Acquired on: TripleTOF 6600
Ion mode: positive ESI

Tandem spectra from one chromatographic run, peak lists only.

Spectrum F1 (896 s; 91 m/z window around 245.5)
# m/e;I(rel)
281.245;197
281.051;224
279.156;455
273.950;202
273.163;173
271.953;884
269.956;999
239.085;149
238.915;117
227.199;187
223.985;327
223.061;429
217.104;297
215.125;113
214.914;167
213.181;122
208.033;129
207.029;208
205.082;280
182.959;338
181.023;131
149.020;329

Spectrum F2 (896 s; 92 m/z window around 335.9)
# m/e;I(rel)
369.237;174
361.236;142
356.291;182
355.240;162
339.295;255
339.247;157
337.232;547
335.212;159
329.246;239
321.235;356
319.220;545
313.902;129
301.138;549
299.070;290
298.342;166
298.080;184
297.237;222
297.078;680
283.046;165
282.049;267
281.047;999
279.228;148

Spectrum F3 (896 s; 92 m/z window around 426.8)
# m/e;I(rel)
466.312;223
436.339;359
430.885;266
429.089;321
428.878;256
425.212;236
419.246;537
406.325;279
401.228;999
399.347;324
399.182;233
395.361;342
394.324;259
393.293;270
393.250;263
392.307;394
387.251;305
385.291;221
385.230;256
383.215;358
341.016;301
288.919;384

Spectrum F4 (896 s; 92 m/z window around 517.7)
# m/e;I(rel)
520.137;294
505.337;312
505.110;301
503.302;378
503.199;400
503.113;378
494.797;309
491.148;275
490.827;330
487.353;372
487.237;491
480.208;369
459.109;361
432.849;289
424.820;317
418.835;365
415.031;394
398.823;277
386.798;283
362.881;293
288.920;999
281.049;299

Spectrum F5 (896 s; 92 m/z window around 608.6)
# m/e;I(rel)
625.316;531
621.365;816
619.304;528
609.314;939
607.262;480
605.375;999
603.309;739
591.713;559
577.335;595
570.410;781
521.777;565
512.740;861
498.742;573
486.854;468
483.800;467
476.823;483
466.738;707
429.756;623
418.880;470
405.807;535
355.069;666
288.913;780

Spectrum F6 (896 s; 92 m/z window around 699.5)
# m/e;I(rel)
709.414;332
703.144;375
681.448;296
680.456;502
679.453;999
678.428;545
677.456;280
677.426;383
666.945;409
650.710;375
633.613;370
633.122;285
608.633;349
600.725;361
595.660;276
582.722;328
578.654;272
570.628;298
539.691;263
512.763;320
350.895;254
288.918;603

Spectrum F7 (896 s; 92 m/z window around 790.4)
# m/e;I(rel)
798.827;603
780.143;597
779.396;521
746.674;583
724.890;539
714.701;999
701.690;637
689.584;561
687.609;525
680.586;522
670.970;622
669.660;621
661.787;618
660.559;755
623.694;600
621.874;533
620.704;532
611.066;594
608.832;593
573.663;639
554.718;849
288.921;794

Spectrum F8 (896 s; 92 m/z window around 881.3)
# m/e;I(rel)
1158.469;637
840.417;579
794.475;562
780.885;837
778.509;557
773.528;555
728.736;539
710.706;599
674.729;583
668.600;645
663.549;514
653.791;574
652.658;510
613.718;556
592.666;577
589.617;788
588.729;545
586.743;816
494.755;999
430.917;518
288.916;742
226.945;507

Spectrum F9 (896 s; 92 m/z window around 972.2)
# m/e;I(rel)
935.445;999
841.812;526
825.516;626
824.530;556
823.536;486
823.479;521
816.560;553
805.476;481
798.603;547
791.551;477
786.485;475
782.513;508
776.447;640
753.530;598
742.535;527
727.566;457
723.742;846
708.650;515
662.723;498
659.774;808
641.621;552
486.875;480

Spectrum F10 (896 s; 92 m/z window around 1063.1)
# m/e;I(rel)
1030.491;644
947.497;659
945.871;741
937.521;656
905.643;966
885.675;598
876.558;713
859.517;628
852.594;625
839.572;737
818.773;842
817.662;765
806.489;684
800.527;606
794.641;603
789.466;752
775.496;932
768.765;668
764.606;999
752.763;734
650.667;682
625.677;669

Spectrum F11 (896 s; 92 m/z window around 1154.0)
# m/e;I(rel)
1079.280;702
1074.382;631
1005.308;542
982.390;603
971.480;599
970.554;999
968.399;665
957.573;596
956.405;595
934.479;523
930.409;521
903.696;514
901.396;642
891.882;511
887.693;510
845.466;559
842.608;496
838.499;557
834.640;556
825.465;737
558.803;505
226.950;660

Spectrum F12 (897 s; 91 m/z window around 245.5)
# m/e;I(rel)
291.189;140
281.245;249
281.047;205
279.158;342
273.952;185
271.953;917
269.956;999
241.214;139
239.086;269
230.884;146
227.198;219
223.986;330
223.061;508
217.104;259
214.913;207
213.183;162
208.033;129
207.028;212
205.082;272
182.960;336
181.022;168
149.020;400

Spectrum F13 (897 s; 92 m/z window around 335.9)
# m/e;I(rel)
369.240;187
361.236;147
356.291;180
355.244;193
351.210;151
339.244;160
338.236;126
337.230;640
335.213;209
329.250;293
321.237;361
319.221;523
309.201;157
301.139;618
299.066;295
298.079;177
297.237;234
297.079;693
283.047;152
282.048;303
281.048;999
279.229;156

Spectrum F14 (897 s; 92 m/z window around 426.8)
# m/e;I(rel)
445.123;378
436.340;409
432.884;450
430.880;460
428.894;341
421.329;339
420.242;355
419.242;681
406.323;494
403.215;301
401.232;999
399.347;401
395.357;364
394.322;675
393.295;739
392.311;512
392.228;332
387.253;595
385.231;580
383.222;383
318.915;320
288.922;368

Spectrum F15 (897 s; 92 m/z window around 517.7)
# m/e;I(rel)
551.338;493
543.155;360
504.102;457
497.384;413
495.283;577
490.841;396
487.224;462
484.309;489
483.302;353
481.208;853
480.696;379
475.242;404
463.798;372
455.227;408
425.812;369
415.347;352
401.817;420
385.809;351
361.870;352
350.887;578
288.921;999
281.047;957

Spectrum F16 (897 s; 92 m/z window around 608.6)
# m/e;I(rel)
648.348;582
647.338;857
627.286;414
609.317;518
607.379;345
604.314;375
577.327;519
574.794;427
574.688;411
537.074;412
532.796;367
528.779;321
524.765;437
517.746;405
509.753;344
504.909;386
492.708;339
455.847;407
434.891;371
405.701;359
355.066;999
350.893;393

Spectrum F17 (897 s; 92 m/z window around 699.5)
# m/e;I(rel)
703.178;388
689.147;423
680.448;420
679.456;999
677.460;439
677.432;551
667.578;379
643.778;520
620.723;474
618.594;437
614.639;490
598.629;358
588.781;355
586.779;426
585.078;602
583.210;389
562.622;643
556.753;346
553.636;414
540.608;340
490.724;389
429.086;364

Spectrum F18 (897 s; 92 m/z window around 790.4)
# m/e;I(rel)
807.404;662
743.604;795
704.585;619
702.990;618
695.607;999
693.683;998
691.714;537
685.530;687
678.905;683
675.580;758
674.643;870
654.613;745
651.678;744
650.719;595
646.781;704
633.616;587
625.695;656
621.718;545
579.732;561
533.737;606
488.817;580
288.921;867

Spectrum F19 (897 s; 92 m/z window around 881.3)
# m/e;I(rel)
866.546;580
855.520;999
846.615;573
844.539;611
819.706;602
808.656;672
775.568;878
766.649;655
760.735;579
760.607;579
746.640;718
715.617;633
701.530;765
699.761;556
697.644;972
682.632;686
647.761;802
642.737;533
600.649;579
598.672;611
554.800;557
554.684;619

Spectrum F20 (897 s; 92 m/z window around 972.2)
# m/e;I(rel)
908.852;936
878.699;920
833.514;896
818.518;999
802.567;879
780.597;759
754.587;746
749.682;850
745.882;742
737.678;738
734.644;789
733.611;840
731.559;839
730.497;734
726.633;837
703.651;772
702.698;771
699.895;821
658.496;896
639.674;883
586.770;752
216.918;943

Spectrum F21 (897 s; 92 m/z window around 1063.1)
# m/e;I(rel)
889.528;816
877.577;695
873.563;693
869.896;999
869.688;615
867.853;691
866.490;690
860.590;688
836.516;565
831.598;676
823.863;785
823.518;598
814.549;781
800.594;663
791.624;586
786.529;658
783.588;583
772.650;579
759.595;646
755.598;644
748.585;641
726.644;983

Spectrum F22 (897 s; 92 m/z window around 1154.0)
# m/e;I(rel)
1021.420;519
998.499;513
972.511;791
948.484;500
946.499;999
924.434;586
914.510;552
913.400;675
911.396;551
900.542;548
897.446;608
877.373;721
875.424;720
874.412;660
873.837;540
866.849;538
866.562;717
860.422;714
790.603;514
781.916;511
781.490;624
773.640;508

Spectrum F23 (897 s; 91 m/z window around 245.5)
# m/e;I(rel)
282.048;112
281.245;199
281.046;236
279.231;112
279.157;480
273.951;208
271.954;999
269.954;958
267.176;144
240.911;147
239.088;234
227.198;208
223.986;390
223.061;506
217.104;275
214.915;166
213.182;181
207.030;193
205.083;232
182.959;419
181.022;129
149.021;360

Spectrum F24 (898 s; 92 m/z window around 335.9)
# m/e;I(rel)
369.235;233
361.236;158
356.291;147
355.243;187
351.207;169
338.235;139
337.230;649
335.214;206
329.246;251
321.237;346
320.225;142
319.220;611
313.902;146
301.136;607
299.066;268
298.079;188
297.240;235
297.079;653
283.046;147
282.049;305
281.047;999
279.229;139

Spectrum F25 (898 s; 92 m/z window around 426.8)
# m/e;I(rel)
445.114;228
434.878;417
432.882;700
431.396;270
430.885;986
428.891;512
419.238;357
403.240;210
401.225;568
399.340;232
395.360;227
394.325;999
393.302;320
392.307;297
385.232;254
383.218;228
322.914;283
320.914;324
318.917;372
255.195;218
210.946;391
208.949;575

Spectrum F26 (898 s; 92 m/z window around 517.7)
# m/e;I(rel)
559.278;390
553.261;522
543.121;503
541.111;413
508.381;387
505.099;471
503.347;385
503.314;356
503.107;399
502.070;341
491.319;380
487.318;350
487.235;378
474.758;387
463.820;355
455.777;380
447.701;484
415.031;466
413.800;361
350.894;428
288.916;999
281.046;742

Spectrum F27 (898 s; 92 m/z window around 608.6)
# m/e;I(rel)
647.337;974
623.404;302
622.354;369
619.329;468
617.143;584
612.185;399
611.189;299
610.182;498
609.314;348
609.264;365
600.336;494
595.237;590
563.762;319
526.816;354
524.787;308
522.802;369
507.666;424
497.763;300
490.730;327
356.060;469
355.066;999
288.919;762

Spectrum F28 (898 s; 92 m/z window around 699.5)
# m/e;I(rel)
694.946;275
694.422;330
679.461;245
678.454;367
677.455;312
677.437;999
662.029;242
648.741;239
630.780;367
621.165;234
611.646;232
594.675;242
589.415;291
587.091;265
581.676;264
562.697;247
521.713;238
491.778;278
491.731;231
350.885;342
341.007;231
288.917;389

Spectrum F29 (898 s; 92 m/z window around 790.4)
# m/e;I(rel)
779.420;522
778.827;522
766.244;665
732.566;759
695.761;986
676.584;695
674.806;520
671.640;658
664.557;551
657.677;617
654.806;547
649.636;613
645.677;543
640.642;845
639.773;844
624.782;601
621.651;999
616.696;995
610.755;594
608.758;725
288.916;704
226.943;664

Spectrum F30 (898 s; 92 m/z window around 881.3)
# m/e;I(rel)
807.873;546
793.826;619
790.611;811
782.527;999
766.568;608
755.563;831
717.691;957
712.628;660
709.628;878
705.498;584
695.589;579
690.630;578
681.632;574
676.847;643
672.590;499
670.641;640
644.632;558
638.705;729
607.606;508
537.774;573
523.712;503
288.928;721

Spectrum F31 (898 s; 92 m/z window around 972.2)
# m/e;I(rel)
886.453;500
862.565;686
853.638;491
851.917;436
847.668;435
837.491;676
828.634;403
826.669;430
815.674;427
802.494;476
792.511;999
780.671;522
779.893;417
760.606;464
755.000;462
746.680;459
736.505;406
696.929;444
692.682;442
626.729;655
429.061;426
226.955;422

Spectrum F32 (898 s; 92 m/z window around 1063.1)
# m/e;I(rel)
936.462;485
922.581;619
914.468;480
912.363;513
900.480;544
892.400;507
881.638;605
871.510;602
866.581;534
864.509;999
848.488;660
829.568;783
819.502;973
816.512;518
812.420;517
768.537;502
746.680;464
729.621;551
702.597;720
695.583;538
665.763;526
226.951;836

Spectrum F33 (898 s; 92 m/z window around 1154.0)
# m/e;I(rel)
1021.925;644
1021.498;644
1015.343;784
988.451;633
982.549;631
938.502;549
932.424;547
926.595;511
898.641;503
885.552;666
885.456;999
882.598;731
872.440;727
864.587;658
850.455;848
828.565;516
801.722;760
798.683;822
796.688;632
784.510;627
743.651;641
681.755;584

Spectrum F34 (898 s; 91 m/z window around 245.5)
# m/e;I(rel)
281.244;210
281.048;267
279.158;349
273.951;214
271.954;992
271.187;142
269.956;999
255.228;146
249.180;155
241.212;139
239.086;224
227.199;206
223.985;363
223.062;504
217.103;282
215.124;136
214.914;166
213.182;172
207.029;226
205.083;256
182.959;363
149.020;367

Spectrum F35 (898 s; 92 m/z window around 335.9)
# m/e;I(rel)
369.236;204
361.238;156
356.288;253
355.243;179
355.067;146
353.221;164
351.209;142
339.246;157
337.231;683
335.215;243
329.246;258
321.236;471
320.229;187
319.220;696
301.138;674
299.062;216
298.077;176
297.241;212
297.079;746
283.045;178
282.047;306
281.048;999

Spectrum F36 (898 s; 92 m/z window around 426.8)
# m/e;I(rel)
452.866;125
436.874;117
434.879;326
432.882;959
430.883;999
428.889;520
419.242;177
406.332;148
401.229;349
399.344;114
395.363;117
394.323;449
392.308;160
387.253;177
385.226;205
383.217;116
338.343;127
322.913;377
320.915;570
318.918;442
210.949;395
208.951;718

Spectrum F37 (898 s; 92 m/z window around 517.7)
# m/e;I(rel)
559.281;612
545.378;604
541.116;521
525.308;533
518.837;530
516.830;627
515.839;587
514.833;880
509.379;506
508.384;661
505.747;543
504.801;775
501.374;540
494.767;499
483.830;531
481.199;624
460.767;999
434.818;503
413.803;491
403.830;554
288.915;979
281.047;621

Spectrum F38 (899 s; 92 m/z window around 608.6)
# m/e;I(rel)
621.410;416
621.154;436
620.410;356
619.323;514
611.102;413
603.310;469
595.256;543
571.308;380
562.678;415
560.916;452
554.712;412
538.713;369
532.942;569
501.741;427
499.692;373
481.739;523
450.883;742
356.833;360
356.064;750
355.064;999
350.893;417
304.894;375

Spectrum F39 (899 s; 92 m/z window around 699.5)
# m/e;I(rel)
710.416;259
701.537;232
692.359;243
680.487;279
680.448;241
679.456;861
677.444;999
665.417;289
663.309;225
644.584;247
642.657;296
625.711;268
621.663;230
589.698;283
569.674;279
554.780;229
535.637;315
514.833;221
454.858;228
450.851;248
430.830;242
288.913;256

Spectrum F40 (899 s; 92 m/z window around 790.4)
# m/e;I(rel)
765.519;999
743.950;682
738.710;604
737.416;603
736.549;528
720.707;671
719.520;521
716.576;780
715.705;557
713.719;557
712.748;519
650.635;779
634.715;560
621.733;554
616.616;828
613.800;551
600.704;544
580.656;703
578.744;835
558.730;591
552.815;849
288.918;638

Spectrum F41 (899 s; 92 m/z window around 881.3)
# m/e;I(rel)
923.020;900
822.760;544
814.539;541
804.588;504
800.529;604
793.118;534
790.536;500
777.919;595
774.916;528
762.559;589
761.625;491
750.682;975
747.557;713
746.561;583
738.621;999
734.492;579
723.719;510
718.012;508
677.656;494
662.722;489
634.639;538
545.655;554

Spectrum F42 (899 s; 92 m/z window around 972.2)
# m/e;I(rel)
969.643;732
876.404;782
870.324;780
859.359;861
839.390;851
832.518;762
813.479;754
807.586;751
803.611;999
777.528;614
750.542;965
745.826;641
741.715;800
735.567;757
725.481;791
718.580;630
707.716;781
686.551;846
680.665;613
655.577;677
648.791;673
226.947;619

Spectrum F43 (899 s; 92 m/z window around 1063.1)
# m/e;I(rel)
1027.437;546
952.829;676
947.362;674
946.377;674
937.496;596
920.419;664
908.384;660
896.836;656
892.595;581
887.429;579
860.508;999
848.568;779
846.724;566
840.542;635
839.595;564
782.448;544
779.448;611
739.540;661
683.667;827
656.645;561
652.639;559
619.631;787

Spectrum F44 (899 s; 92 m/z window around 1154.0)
# m/e;I(rel)
1028.468;546
1000.718;479
987.477;446
978.477;444
977.565;474
975.444;414
948.348;408
927.497;807
911.629;515
885.460;451
885.377;507
882.629;450
875.671;448
869.945;447
859.399;999
856.693;499
788.592;425
777.463;475
747.521;518
744.586;517
628.671;427
226.951;485

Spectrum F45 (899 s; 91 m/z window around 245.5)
# m/e;I(rel)
281.243;214
281.046;316
279.156;457
273.951;259
273.164;137
271.952;944
269.955;999
255.227;170
239.085;247
238.913;136
227.199;239
223.984;375
223.059;634
217.103;348
214.914;153
213.181;157
208.032;146
207.030;227
205.083;310
182.959;397
181.023;157
149.019;410

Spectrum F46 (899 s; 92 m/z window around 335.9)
# m/e;I(rel)
369.237;234
361.235;218
356.290;209
355.241;171
355.066;154
353.219;171
351.213;163
337.229;589
335.214;245
333.200;143
329.247;260
321.236;362
319.220;641
301.137;588
299.064;273
298.076;181
297.240;217
297.078;611
283.046;168
282.046;245
281.048;999
279.228;183

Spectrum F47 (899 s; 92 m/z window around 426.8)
# m/e;I(rel)
452.867;113
445.118;113
436.339;110
434.881;360
432.883;760
431.889;92
430.887;999
428.885;515
421.318;95
419.238;125
406.325;114
401.232;197
394.329;191
387.246;88
385.236;117
383.207;93
324.915;92
322.913;252
320.915;647
318.919;386
210.946;406
208.949;603

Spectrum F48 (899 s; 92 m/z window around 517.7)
# m/e;I(rel)
543.121;394
541.114;757
533.130;376
516.836;541
505.318;423
503.353;408
497.196;405
495.185;488
490.865;417
486.780;470
481.203;385
444.051;370
428.868;519
418.872;385
415.823;422
415.033;473
413.804;408
408.849;482
403.816;403
288.917;999
281.047;503
220.933;391

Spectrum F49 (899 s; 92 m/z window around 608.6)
# m/e;I(rel)
647.323;361
633.143;516
621.137;354
619.306;353
615.123;548
604.317;504
603.326;446
595.334;423
595.257;481
591.378;422
587.705;344
565.099;450
551.974;482
539.705;733
517.003;449
514.751;412
499.741;459
472.696;343
463.726;357
355.062;999
288.919;747
226.941;392

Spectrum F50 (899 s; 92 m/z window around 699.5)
# m/e;I(rel)
721.449;535
692.354;337
691.362;430
687.340;298
679.458;537
677.440;999
663.098;293
616.767;353
612.671;475
602.615;314
598.698;313
587.732;414
583.673;343
558.810;336
558.651;302
556.806;402
540.770;397
522.638;325
511.745;466
506.767;352
404.830;343
288.920;532

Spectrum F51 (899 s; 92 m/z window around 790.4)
# m/e;I(rel)
801.405;999
777.979;656
765.534;651
752.476;775
740.575;832
734.811;670
730.596;509
717.646;630
709.542;564
698.628;622
698.595;622
671.571;610
667.578;547
632.731;533
606.832;521
595.764;804
592.704;516
575.715;790
574.778;508
570.694;534
567.653;673
561.731;725

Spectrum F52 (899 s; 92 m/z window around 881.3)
# m/e;I(rel)
833.587;690
808.557;849
804.475;593
789.972;672
776.658;999
763.509;701
760.479;741
757.593;740
753.574;615
752.487;615
737.913;649
714.652;719
704.793;714
701.672;633
690.656;863
658.750;690
656.722;689
638.639;981
624.643;672
621.572;670
612.786;592
538.696;659

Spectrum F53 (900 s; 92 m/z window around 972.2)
# m/e;I(rel)
891.794;647
889.390;574
879.581;535
876.971;713
819.653;999
809.482;548
808.747;547
807.575;616
800.551;681
799.490;680
797.756;544
794.774;543
791.418;609
788.540;676
779.624;739
760.630;598
760.560;598
727.616;584
714.468;515
709.611;513
643.715;611
226.949;526

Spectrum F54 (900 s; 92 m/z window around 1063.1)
# m/e;I(rel)
977.732;445
952.569;501
903.018;458
891.521;546
880.450;422
866.485;449
853.970;475
836.543;999
832.957;469
815.535;754
807.621;404
804.848;403
778.926;454
760.506;504
748.474;500
735.615;441
721.592;491
713.563;434
708.589;487
690.643;427
683.029;531
288.918;466

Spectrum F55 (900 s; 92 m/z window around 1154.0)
# m/e;I(rel)
1029.453;494
969.644;639
967.795;878
967.527;718
946.499;552
931.498;548
909.550;580
898.801;615
872.523;758
860.811;715
858.498;601
844.649;596
837.505;668
835.681;519
832.521;999
827.423;517
768.821;498
747.614;631
738.519;627
288.924;610
226.946;579
216.919;510

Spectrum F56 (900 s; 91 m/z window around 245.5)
# m/e;I(rel)
281.244;158
281.047;247
279.155;377
273.952;180
271.953;875
271.183;139
269.955;999
255.227;135
241.212;156
239.088;215
227.195;214
223.986;384
223.060;609
217.102;263
214.912;163
213.181;135
208.033;142
207.030;221
205.083;231
182.960;424
181.023;136
149.020;276

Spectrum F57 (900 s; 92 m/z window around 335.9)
# m/e;I(rel)
369.237;193
361.236;131
356.290;225
355.241;200
353.218;165
351.210;150
338.235;139
337.231;560
335.212;247
329.247;287
321.235;383
319.221;596
313.900;122
301.137;579
298.079;164
297.240;259
297.080;549
295.222;160
283.048;158
282.049;251
281.047;999
279.229;143

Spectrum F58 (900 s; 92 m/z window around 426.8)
# m/e;I(rel)
436.341;90
434.877;314
432.880;611
431.889;82
430.883;999
428.890;453
425.212;82
419.241;137
406.326;91
401.228;299
399.344;87
399.202;97
395.357;94
394.331;322
387.242;136
385.233;86
322.910;177
320.917;466
318.917;356
288.917;81
210.948;324
208.949;502

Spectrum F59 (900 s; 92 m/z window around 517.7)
# m/e;I(rel)
545.376;658
541.110;839
519.271;541
518.827;601
514.848;559
503.355;651
503.107;552
502.790;552
491.060;585
487.223;777
479.108;539
476.700;711
452.838;561
431.813;530
431.086;530
425.856;526
422.826;542
415.738;646
413.802;841
392.810;558
288.916;583
281.048;999

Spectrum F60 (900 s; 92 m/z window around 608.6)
# m/e;I(rel)
647.337;668
619.324;351
617.139;446
616.131;509
613.114;317
610.163;332
609.269;411
607.268;521
585.374;419
581.309;386
577.374;323
575.279;384
544.784;374
522.766;396
498.773;401
468.843;430
450.873;327
424.672;343
371.107;321
362.918;366
355.066;999
288.929;349

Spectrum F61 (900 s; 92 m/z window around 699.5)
# m/e;I(rel)
723.364;292
691.369;999
677.451;689
669.319;281
668.952;281
663.291;280
644.692;517
642.651;310
633.138;341
617.804;304
608.691;402
603.554;283
598.541;299
596.653;464
574.932;342
558.719;449
526.840;280
524.674;404
512.720;369
429.084;422
350.900;356
288.918;645

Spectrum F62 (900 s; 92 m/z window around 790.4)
# m/e;I(rel)
772.652;491
753.464;727
751.471;999
709.626;853
706.950;440
695.537;524
689.970;522
686.556;463
674.575;459
672.581;458
665.712;712
653.679;452
652.518;790
642.555;504
635.657;501
628.622;443
586.766;481
578.619;691
556.711;469
550.667;519
481.765;582
288.919;525

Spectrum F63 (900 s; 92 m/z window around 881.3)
# m/e;I(rel)
842.559;593
778.593;749
768.549;531
767.619;531
765.711;566
745.493;488
726.546;620
707.529;679
701.773;508
700.667;642
696.596;675
670.713;596
669.603;529
659.680;492
652.619;587
642.728;518
640.529;518
600.699;814
562.750;485
454.838;545
288.915;999
226.947;558
